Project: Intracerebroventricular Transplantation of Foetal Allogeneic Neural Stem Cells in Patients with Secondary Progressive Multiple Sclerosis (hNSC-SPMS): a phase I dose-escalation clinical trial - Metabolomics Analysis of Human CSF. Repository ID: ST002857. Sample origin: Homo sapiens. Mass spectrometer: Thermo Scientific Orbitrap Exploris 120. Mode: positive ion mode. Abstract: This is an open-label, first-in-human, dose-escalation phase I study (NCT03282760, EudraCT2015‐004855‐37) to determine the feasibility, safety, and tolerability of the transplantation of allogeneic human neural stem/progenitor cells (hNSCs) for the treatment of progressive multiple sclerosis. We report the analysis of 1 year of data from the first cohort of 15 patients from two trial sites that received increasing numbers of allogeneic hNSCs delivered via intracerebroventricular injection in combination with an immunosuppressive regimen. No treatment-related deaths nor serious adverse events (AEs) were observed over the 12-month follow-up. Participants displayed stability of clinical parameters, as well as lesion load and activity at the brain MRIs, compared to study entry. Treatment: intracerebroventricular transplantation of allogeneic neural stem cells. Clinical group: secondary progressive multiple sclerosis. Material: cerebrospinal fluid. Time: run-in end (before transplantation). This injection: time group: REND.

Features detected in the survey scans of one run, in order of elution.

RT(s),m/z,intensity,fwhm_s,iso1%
171,871.1812,3.0e5,6,86
171,350.3265,1.2e5,1,-
171,651.1254,1.1e5,1,-
171,727.1229,1.0e5,2,-
171,815.2148,8.3e5,4,-
171,438.3791,3.2e5,3,-
171,394.3528,2.9e5,3,-
171,356.2852,2.8e5,4,-
171,876.2677,1.5e5,2,75
171,880.1886,1.4e5,2,-
171,311.2557,9.6e4,1,-
171,877.1892,5.4e5,4,-
171,247.1666,3.8e5,1,-
171,149.0446,2.8e5,1,-
171,213.1418,7.5e4,1,-
171,116.1435,6.2e4,1,-
172,308.0257,3.8e5,3,-
172,375.1018,2.2e5,2,-
172,565.1324,6.4e5,2,-
172,695.1072,2.1e5,2,-
172,207.0327,1.7e5,2,-
172,617.0910,4.4e5,2,-
172,73.0464,4.2e5,2,-
172,300.0612,1.9e5,3,-
172,264.0901,1.8e5,2,-
173,177.0398,7.1e5,2,-
173,298.0819,3.3e5,3,-
173,281.0461,2.3e5,2,-
173,282.0512,1.5e5,2,-
173,375.0948,6.7e5,2,-
173,543.1023,5.7e5,2,-
173,447.1172,4.5e5,1,-
173,357.0671,4.5e5,3,-
173,568.1915,4.4e5,2,-
173,322.0777,4.3e5,2,-
173,536.1672,2.2e5,2,-
173,541.1432,5.6e5,1,-
173,315.0930,3.7e5,3,-
173,102.1279,3.0e5,2,-
173,299.0793,2.9e5,3,-
